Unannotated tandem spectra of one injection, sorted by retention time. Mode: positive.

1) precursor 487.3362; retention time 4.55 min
{"mzs": [178.080, 179.113, 213.093, 249.091, 252.180, 257.154, 259.166, 267.178, 291.197, 313.209, 347.198, 355.256, 361.018, 361.196, 365.156, 441.117, 451.323, 470.333], "intensities": [609, 654, 930, 564, 545, 564, 590, 577, 737, 706, 609, 1000, 744, 648, 571, 571, 596, 680]}

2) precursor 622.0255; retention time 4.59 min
{"mzs": [216.030, 221.084, 285.001, 309.057, 335.239, 353.952, 385.146, 411.165, 413.116, 432.752, 456.165, 460.153, 509.265, 540.007, 552.271, 567.284, 571.225, 622.028], "intensities": [139, 132, 174, 164, 121, 162, 158, 120, 136, 148, 173, 139, 130, 183, 142, 124, 139, 1000]}

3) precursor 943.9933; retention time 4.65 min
{"mzs": [305.087, 366.103, 385.130, 431.067, 473.495, 482.175, 488.349, 489.061, 520.135, 568.269, 607.074, 637.210, 687.152, 689.251, 750.779, 762.214, 791.229, 943.989], "intensities": [186, 209, 184, 162, 199, 152, 168, 188, 144, 188, 157, 213, 204, 222, 172, 162, 231, 1000]}

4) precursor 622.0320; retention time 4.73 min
{"mzs": [252.040, 369.200, 388.021, 421.138, 477.985, 480.339, 498.307, 511.186, 513.195, 517.167, 523.209, 525.732, 539.999, 541.265, 560.298, 584.991, 619.374, 622.030], "intensities": [127, 189, 159, 165, 216, 133, 149, 334, 136, 127, 161, 138, 232, 181, 154, 172, 156, 1000]}

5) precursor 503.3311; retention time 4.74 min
{"mzs": [192.093, 235.055, 261.183, 275.142, 314.200, 325.234, 335.212, 366.283, 375.121, 386.242, 416.198, 421.296, 433.306, 449.339, 457.293, 483.297, 485.284, 501.320], "intensities": [201, 208, 180, 204, 245, 208, 208, 195, 204, 236, 204, 195, 195, 180, 244, 336, 232, 1000]}

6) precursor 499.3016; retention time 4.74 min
{"mzs": [191.132, 195.088, 205.120, 219.142, 241.052, 256.133, 263.070, 287.233, 328.989, 331.172, 345.031, 371.283, 397.298, 421.278, 438.302, 481.283, 483.310, 492.284], "intensities": [656, 559, 695, 624, 624, 643, 747, 688, 643, 584, 876, 682, 740, 662, 734, 792, 1000, 565]}

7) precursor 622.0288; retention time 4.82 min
{"mzs": [173.128, 231.101, 277.172, 377.164, 402.183, 426.273, 481.067, 488.281, 492.028, 511.304, 531.271, 539.994, 541.003, 551.878, 564.187, 580.676, 589.291, 622.031], "intensities": [139, 193, 160, 175, 136, 143, 131, 198, 159, 180, 130, 156, 130, 128, 133, 144, 131, 1000]}

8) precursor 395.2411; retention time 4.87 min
{"mzs": [183.019, 183.119, 202.098, 207.123, 233.964, 240.083, 240.193, 250.951, 284.206, 294.258, 311.005, 335.143, 356.166, 359.255, 360.083, 366.080, 366.987, 395.241], "intensities": [107, 84, 129, 124, 93, 81, 178, 136, 102, 115, 147, 156, 118, 107, 125, 158, 94, 1000]}

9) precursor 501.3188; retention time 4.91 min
{"mzs": [183.116, 186.098, 195.116, 202.084, 209.190, 227.189, 233.148, 238.117, 327.271, 329.892, 423.289, 424.295, 437.305, 438.301, 457.328, 483.311, 499.307, 501.315], "intensities": [121, 131, 122, 115, 129, 135, 143, 122, 149, 135, 286, 122, 174, 118, 158, 294, 361, 1000]}

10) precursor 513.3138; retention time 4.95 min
{"mzs": [237.093, 283.219, 285.155, 292.126, 314.962, 365.240, 375.255, 386.337, 410.878, 427.172, 434.210, 456.201, 460.258, 493.403, 495.272, 498.209, 511.263, 513.318], "intensities": [115, 110, 128, 131, 156, 117, 146, 102, 105, 121, 105, 104, 120, 117, 333, 107, 140, 1000]}

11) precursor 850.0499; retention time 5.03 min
{"mzs": [213.121, 234.106, 293.149, 370.074, 371.218, 388.923, 452.269, 455.281, 495.158, 526.116, 541.294, 609.689, 637.072, 665.210, 686.013, 699.858, 807.999, 814.834], "intensities": [98, 113, 106, 109, 128, 99, 107, 109, 223, 109, 110, 132, 114, 114, 103, 121, 1000, 107]}

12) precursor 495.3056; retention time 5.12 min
{"mzs": [185.086, 231.139, 233.148, 235.151, 251.176, 279.165, 297.222, 297.256, 301.135, 395.092, 399.069, 404.306, 413.298, 429.227, 437.265, 439.108, 441.113, 495.303], "intensities": [140, 147, 159, 136, 164, 134, 146, 159, 132, 185, 130, 142, 168, 132, 321, 217, 182, 1000]}

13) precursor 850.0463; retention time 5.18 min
{"mzs": [209.122, 214.045, 253.023, 335.190, 480.527, 497.314, 499.333, 525.067, 547.292, 639.009, 681.336, 696.312, 701.167, 715.000, 737.201, 748.236, 807.997, 808.995], "intensities": [124, 121, 139, 110, 203, 153, 110, 131, 121, 148, 206, 135, 112, 118, 124, 110, 1000, 180]}

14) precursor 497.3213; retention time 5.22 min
{"mzs": [205.163, 216.090, 223.099, 233.163, 237.137, 275.132, 297.146, 318.145, 321.165, 326.266, 351.176, 365.007, 369.246, 381.235, 389.275, 395.284, 495.269, 497.323], "intensities": [84, 62, 70, 71, 64, 56, 67, 65, 59, 57, 63, 78, 98, 51, 48, 52, 56, 1000]}

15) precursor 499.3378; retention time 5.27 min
{"mzs": [209.130, 237.136, 237.167, 247.129, 319.086, 359.275, 361.020, 367.017, 375.252, 407.294, 409.203, 412.993, 419.289, 450.272, 485.288, 497.283, 497.329, 499.339], "intensities": [98, 99, 104, 96, 106, 100, 108, 118, 93, 184, 121, 94, 98, 100, 101, 92, 127, 1000]}

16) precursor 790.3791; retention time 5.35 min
{"mzs": [267.123, 387.179, 388.179, 409.163, 410.160], "intensities": [258, 586, 295, 1000, 54]}

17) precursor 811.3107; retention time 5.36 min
{"mzs": [277.141, 317.079, 395.200, 409.163, 410.164, 425.137, 426.136, 427.138, 445.650, 481.857, 525.678, 573.096, 574.678, 604.182, 656.370, 664.966, 758.229, 790.089], "intensities": [50, 60, 50, 247, 49, 1000, 127, 107, 48, 45, 55, 56, 46, 65, 47, 50, 50, 47]}

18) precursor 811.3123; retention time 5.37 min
{"mzs": [191.086, 259.166, 325.226, 371.184, 382.061, 388.248, 402.985, 409.167, 410.169, 424.150, 425.138, 426.134, 497.953, 509.108, 621.208, 636.201, 666.274, 719.168], "intensities": [133, 88, 104, 92, 124, 91, 131, 184, 111, 124, 1000, 271, 117, 92, 103, 99, 104, 102]}

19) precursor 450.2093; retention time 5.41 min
{"mzs": [178.121, 188.145, 206.156, 210.127, 233.164, 247.146, 270.152, 275.239, 304.222, 315.827, 320.940, 330.163, 346.086, 369.283, 390.187, 391.200, 447.296, 450.203], "intensities": [122, 164, 140, 146, 135, 126, 200, 148, 134, 125, 123, 262, 137, 120, 1000, 352, 158, 596]}

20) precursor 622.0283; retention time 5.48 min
{"mzs": [203.143, 263.099, 293.137, 324.234, 351.181, 371.960, 399.985, 411.185, 422.872, 445.295, 477.927, 478.012, 520.992, 540.004, 549.308, 607.208, 619.379, 622.029], "intensities": [106, 124, 107, 118, 118, 104, 112, 106, 104, 102, 106, 111, 105, 172, 113, 118, 119, 1000]}

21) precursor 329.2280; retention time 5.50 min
{"mzs": [223.021, 231.062, 276.118], "intensities": [451, 1000, 873]}

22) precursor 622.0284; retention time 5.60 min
{"mzs": [210.143, 217.039, 252.182, 324.164, 355.184, 392.220, 395.974, 405.176, 415.972, 422.024, 442.232, 511.364, 519.062, 540.013, 558.018, 575.112, 581.124, 622.026], "intensities": [223, 155, 151, 157, 153, 229, 198, 235, 321, 219, 157, 141, 164, 233, 182, 157, 166, 1000]}

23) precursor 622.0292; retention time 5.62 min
{"mzs": [185.129, 229.136, 323.143, 339.040, 354.862, 366.824, 411.206, 435.176, 477.986, 484.322, 485.167, 501.961, 515.261, 558.287, 575.274, 588.269, 607.308, 622.028], "intensities": [115, 130, 105, 124, 163, 124, 147, 106, 109, 178, 124, 109, 105, 112, 105, 107, 107, 1000]}

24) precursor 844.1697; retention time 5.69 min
{"mzs": [288.060, 355.076, 356.083, 489.073, 501.115, 539.161, 540.122, 561.138, 562.142, 678.228, 685.365, 706.284, 760.345, 781.344, 787.147, 803.140, 804.132, 821.147], "intensities": [43, 302, 47, 42, 82, 158, 43, 1000, 94, 75, 48, 42, 43, 44, 62, 47, 65, 51]}

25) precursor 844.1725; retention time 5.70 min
{"mzs": [284.206, 307.025, 355.081, 356.079, 383.229, 417.220, 501.121, 527.794, 537.052, 537.230, 561.138, 562.140, 586.076, 624.664, 749.026, 803.109, 841.423, 842.353], "intensities": [69, 76, 174, 76, 86, 74, 112, 73, 75, 69, 1000, 242, 76, 86, 70, 117, 72, 109]}

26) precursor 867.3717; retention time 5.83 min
{"mzs": [437.190, 438.198, 453.166, 454.170, 455.174], "intensities": [47, 42, 1000, 243, 118]}

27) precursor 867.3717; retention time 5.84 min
{"mzs": [246.190, 301.085, 437.190, 438.197, 453.165, 454.168, 455.168, 498.260, 501.051, 535.174, 563.574, 566.973, 745.696, 753.356, 794.171, 795.273, 807.341, 817.216], "intensities": [54, 46, 119, 52, 1000, 200, 154, 58, 49, 55, 53, 46, 69, 56, 46, 47, 50, 46]}

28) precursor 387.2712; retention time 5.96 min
{"mzs": [173.130, 185.167, 195.147, 203.143, 229.078, 237.097, 253.152, 273.113, 281.161, 290.919, 298.035, 317.207, 331.955, 341.238, 363.012, 366.966, 385.144, 387.270], "intensities": [50, 45, 39, 53, 54, 61, 41, 51, 40, 46, 64, 72, 63, 49, 44, 81, 48, 1000]}

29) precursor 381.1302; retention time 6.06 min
{"mzs": [185.094, 205.148, 221.082, 226.155, 314.304, 316.921, 317.025, 321.125, 339.223, 381.135], "intensities": [147, 117, 122, 113, 42, 115, 143, 99, 92, 1000]}

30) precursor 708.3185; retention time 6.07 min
{"mzs": [183.112, 266.188, 272.877, 337.105, 338.082, 373.072, 375.245, 393.176, 425.667, 451.137, 451.196, 469.056, 520.799, 528.249, 588.274, 648.292, 706.725, 708.317], "intensities": [161, 106, 71, 145, 75, 72, 69, 78, 97, 73, 70, 87, 100, 91, 142, 1000, 90, 675]}

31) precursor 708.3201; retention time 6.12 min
{"mzs": [266.190, 267.223, 277.125, 378.297, 427.278, 554.921, 588.287, 602.670, 629.650, 648.307, 649.297, 649.414, 661.002, 690.135, 706.288, 706.380, 706.439, 708.320], "intensities": [305, 177, 204, 160, 200, 173, 194, 164, 223, 482, 335, 217, 211, 185, 200, 162, 196, 1000]}

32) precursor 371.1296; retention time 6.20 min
{"mzs": [176.144, 191.054, 205.070, 216.187, 283.223, 285.053, 303.133, 305.144, 308.156, 308.916, 317.140, 331.182, 335.152, 336.163, 341.176, 344.250, 353.160, 354.163], "intensities": [85, 98, 115, 89, 67, 69, 103, 101, 68, 120, 534, 80, 1000, 162, 107, 91, 732, 78]}

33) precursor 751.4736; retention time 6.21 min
{"mzs": [174.107, 189.125, 279.263, 291.269, 308.256, 392.320, 407.333, 408.313, 409.320, 425.336, 426.335, 437.336, 443.353, 554.367, 572.418, 589.431, 590.420, 748.347], "intensities": [55, 76, 69, 121, 51, 64, 87, 197, 76, 1000, 271, 441, 224, 68, 143, 92, 108, 97]}

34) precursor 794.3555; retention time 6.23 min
{"mzs": [199.051, 217.163, 220.097, 293.206, 352.229, 418.244, 451.151, 451.250, 501.508, 554.264, 555.350, 562.141, 659.402, 674.325, 676.327, 734.344, 735.343, 794.355], "intensities": [96, 72, 79, 107, 111, 61, 63, 82, 65, 66, 69, 65, 79, 154, 78, 420, 118, 1000]}

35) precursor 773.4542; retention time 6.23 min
{"mzs": [204.142, 271.095, 292.207, 293.210, 320.203, 352.265, 370.240, 392.143, 402.231, 455.037, 487.296, 530.094, 620.664, 627.002, 690.001, 713.233, 721.115, 773.465], "intensities": [94, 147, 544, 93, 128, 94, 86, 112, 112, 112, 104, 88, 131, 89, 98, 91, 107, 1000]}

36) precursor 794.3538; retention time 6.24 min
{"mzs": [184.174, 192.066, 260.906, 293.207, 351.211, 353.183, 434.137, 501.125, 517.275, 545.989, 557.606, 578.705, 614.312, 674.318, 692.336, 734.331, 735.351, 794.349], "intensities": [72, 85, 69, 107, 75, 72, 68, 67, 78, 84, 122, 90, 72, 122, 74, 584, 183, 1000]}

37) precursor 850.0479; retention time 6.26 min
{"mzs": [246.109, 255.104, 293.980, 365.221, 414.708, 462.244, 486.292, 494.393, 523.483, 526.310, 527.084, 557.207, 592.548, 632.052, 659.104, 769.975, 807.990, 809.006], "intensities": [98, 104, 160, 117, 101, 106, 119, 112, 145, 122, 91, 104, 107, 93, 101, 138, 1000, 150]}

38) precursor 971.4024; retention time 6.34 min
{"mzs": [212.032, 258.044, 373.191, 417.212, 437.234, 528.031, 529.287, 583.150, 604.802, 636.152, 749.369, 854.984, 860.329, 911.420, 912.365, 920.542, 933.981, 971.413], "intensities": [117, 128, 137, 160, 150, 145, 134, 111, 142, 167, 162, 131, 118, 117, 167, 111, 131, 1000]}

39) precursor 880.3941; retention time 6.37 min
{"mzs": [179.088, 187.111, 247.172, 266.127, 302.191, 318.224, 327.122, 378.243, 409.207, 458.138, 595.278, 681.123, 714.809, 736.193, 820.370, 821.365, 822.380, 880.393], "intensities": [58, 54, 44, 46, 49, 44, 67, 73, 43, 54, 54, 59, 45, 45, 224, 100, 129, 1000]}

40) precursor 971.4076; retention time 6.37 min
{"mzs": [261.216, 323.176, 341.097, 393.756, 435.181, 477.238, 487.908, 490.912, 529.285, 617.229, 629.347, 643.958, 786.428, 803.143, 844.898, 911.377, 912.415, 971.406], "intensities": [141, 167, 150, 243, 161, 143, 200, 165, 148, 139, 143, 156, 148, 158, 193, 249, 161, 1000]}

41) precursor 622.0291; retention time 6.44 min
{"mzs": [188.160, 202.125, 243.127, 257.250, 316.751, 319.152, 372.932, 391.017, 392.302, 413.987, 446.076, 485.171, 497.231, 504.911, 531.209, 540.025, 579.236, 622.024], "intensities": [151, 95, 132, 95, 97, 107, 93, 111, 100, 108, 126, 91, 111, 122, 126, 104, 100, 1000]}

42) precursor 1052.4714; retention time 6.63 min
{"mzs": [376.250, 438.240, 511.314, 517.298, 521.422, 562.256, 575.246, 617.520, 635.221, 749.402, 767.379, 833.677, 849.417, 864.469, 896.521, 933.414, 992.468, 1052.464], "intensities": [108, 126, 124, 116, 164, 104, 104, 108, 114, 122, 142, 108, 141, 111, 119, 162, 351, 1000]}

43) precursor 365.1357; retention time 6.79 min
{"mzs": [191.123, 196.128, 199.971, 219.097, 237.110, 238.259, 243.101, 251.113, 284.291, 295.080, 308.917, 329.128, 330.292, 330.811, 337.200, 363.179, 365.136], "intensities": [119, 78, 169, 116, 153, 180, 141, 141, 215, 100, 123, 146, 109, 75, 135, 167, 1000]}

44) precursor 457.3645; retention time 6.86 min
{"mzs": [189.167, 191.189, 199.113, 205.155, 217.162, 225.158, 247.198, 264.206, 271.175, 288.201, 303.234, 317.245, 333.250, 351.179, 357.263, 382.312, 439.367, 457.362], "intensities": [260, 178, 175, 149, 165, 204, 178, 160, 146, 187, 195, 195, 156, 151, 153, 149, 387, 1000]}

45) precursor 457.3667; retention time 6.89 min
{"mzs": [189.164, 199.148, 203.191, 217.158, 235.168, 236.203, 238.242, 246.107, 247.154, 265.210, 283.216, 303.227, 324.174, 413.338, 423.322, 425.302, 439.352, 457.371], "intensities": [178, 206, 113, 159, 106, 106, 139, 140, 140, 148, 151, 232, 113, 175, 179, 112, 146, 1000]}

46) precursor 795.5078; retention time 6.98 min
{"mzs": [227.254, 229.211, 337.133, 353.058, 354.207, 367.060, 395.220, 446.282, 453.301, 467.379, 518.363, 561.990, 569.033, 624.260, 636.347, 743.479, 792.487, 795.517], "intensities": [124, 123, 91, 118, 92, 135, 94, 106, 102, 109, 109, 99, 92, 102, 104, 102, 95, 1000]}

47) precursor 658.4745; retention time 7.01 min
{"mzs": [187.090, 227.201, 228.208, 235.165, 242.012, 257.135, 301.189, 331.127, 380.252, 392.988, 413.186, 417.080, 419.928, 458.970, 513.183, 539.195, 600.249, 622.395], "intensities": [153, 1000, 216, 177, 176, 145, 176, 141, 151, 160, 134, 135, 156, 176, 158, 141, 179, 168]}

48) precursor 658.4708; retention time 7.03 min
{"mzs": [195.115, 227.201, 258.203, 291.200, 306.042, 350.995, 354.217, 358.855, 361.161, 380.242, 381.236, 410.173, 445.040, 445.772, 581.202, 583.207, 599.244, 655.360], "intensities": [158, 429, 114, 138, 121, 137, 354, 119, 154, 1000, 187, 168, 116, 149, 156, 229, 121, 128]}

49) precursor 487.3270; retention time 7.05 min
{"mzs": [191.110, 192.109, 199.144, 279.078, 313.203, 352.777, 368.291, 391.249, 408.366, 435.365, 441.731, 447.316, 451.324, 468.322, 475.209, 477.853, 484.362, 487.322], "intensities": [71, 79, 120, 82, 65, 138, 128, 77, 69, 118, 98, 65, 89, 79, 76, 97, 72, 1000]}

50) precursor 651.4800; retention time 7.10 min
{"mzs": [207.098, 207.133, 213.139, 284.165, 290.972, 291.154, 311.994, 313.137, 337.236, 338.241, 353.200, 369.181, 395.144, 420.197, 564.452, 599.267, 615.404, 625.875], "intensities": [1000, 135, 154, 134, 182, 157, 179, 146, 433, 191, 203, 165, 168, 143, 147, 155, 154, 157]}

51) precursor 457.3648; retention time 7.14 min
{"mzs": [183.103, 185.129, 185.158, 189.161, 191.181, 199.146, 201.117, 203.174, 207.173, 215.145, 220.182, 221.188, 230.923, 251.125, 331.126, 371.204, 455.245, 457.364], "intensities": [153, 150, 187, 330, 188, 191, 183, 160, 525, 157, 134, 133, 160, 131, 137, 201, 207, 1000]}

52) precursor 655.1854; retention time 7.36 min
{"mzs": [421.103, 467.312, 495.148, 522.140, 523.138, 525.138, 595.165, 596.173, 597.163, 598.170, 599.146, 599.177, 617.364, 621.435, 626.154, 627.187, 628.148, 641.161], "intensities": [99, 101, 95, 172, 119, 167, 963, 430, 1000, 282, 125, 154, 95, 92, 335, 134, 201, 123]}

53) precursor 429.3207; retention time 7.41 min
{"mzs": [175.118, 184.119, 197.116, 203.177, 213.158, 227.036, 227.185, 239.175, 245.065, 255.206, 270.237, 273.055, 324.321, 335.197, 382.035, 397.234, 426.355, 429.321], "intensities": [67, 110, 62, 80, 80, 75, 74, 79, 143, 91, 97, 94, 66, 73, 68, 87, 77, 1000]}

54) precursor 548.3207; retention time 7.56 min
{"mzs": [189.145, 207.136, 231.216, 234.145, 242.164, 253.159, 307.195, 316.148, 320.306, 351.207, 359.045, 376.173, 377.171, 402.275, 428.275, 488.298, 489.317, 548.323], "intensities": [143, 201, 183, 358, 131, 143, 146, 129, 188, 132, 137, 145, 140, 185, 298, 981, 252, 1000]}

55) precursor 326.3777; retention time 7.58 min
{"mzs": [169.095, 186.220, 187.228, 216.879, 259.097, 284.308, 286.136, 289.178, 312.166, 326.376], "intensities": [58, 302, 89, 52, 58, 60, 56, 51, 85, 1000]}

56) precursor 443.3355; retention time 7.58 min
{"mzs": [173.092, 191.178, 204.061, 215.175, 234.043, 237.156, 261.222, 299.164, 301.141, 325.266, 357.311, 374.253, 375.153, 392.247, 401.206, 407.328, 440.407, 443.333], "intensities": [59, 52, 43, 43, 48, 42, 64, 58, 43, 62, 42, 57, 46, 50, 55, 45, 50, 1000]}

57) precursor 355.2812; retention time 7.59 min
{"mzs": [177.171, 192.037, 199.131, 199.964, 201.161, 221.962, 246.901, 254.045, 265.155, 294.041, 295.140, 338.340, 353.711, 355.283], "intensities": [187, 132, 122, 102, 71, 153, 110, 71, 172, 48, 51, 172, 53, 1000]}

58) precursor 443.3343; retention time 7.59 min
{"mzs": [175.145, 177.165, 190.169, 203.177, 226.142, 231.074, 297.271, 311.258, 328.075, 333.160, 341.287, 374.818, 402.380, 407.327, 412.101, 424.387, 441.336, 443.336], "intensities": [107, 108, 91, 129, 94, 103, 109, 96, 105, 133, 91, 109, 91, 121, 82, 130, 125, 1000]}

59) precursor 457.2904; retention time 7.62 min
{"mzs": [189.050, 190.121, 195.167, 207.169, 208.131, 209.122, 211.106, 219.134, 229.158, 239.178, 257.222, 268.149, 284.157, 339.189, 365.903, 395.294, 438.352, 457.291], "intensities": [53, 77, 58, 59, 121, 52, 51, 61, 101, 56, 69, 55, 65, 56, 69, 52, 55, 1000]}

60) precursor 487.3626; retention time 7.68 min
{"mzs": [227.098, 258.193, 260.171, 285.924, 301.144, 323.027, 333.176, 335.088, 367.208, 377.156, 377.274, 409.900, 413.254, 429.258, 444.349, 452.354, 469.345, 487.363], "intensities": [78, 80, 64, 60, 68, 80, 60, 57, 88, 85, 59, 74, 60, 73, 109, 72, 88, 1000]}

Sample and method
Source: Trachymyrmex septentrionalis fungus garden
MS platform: maXis
Study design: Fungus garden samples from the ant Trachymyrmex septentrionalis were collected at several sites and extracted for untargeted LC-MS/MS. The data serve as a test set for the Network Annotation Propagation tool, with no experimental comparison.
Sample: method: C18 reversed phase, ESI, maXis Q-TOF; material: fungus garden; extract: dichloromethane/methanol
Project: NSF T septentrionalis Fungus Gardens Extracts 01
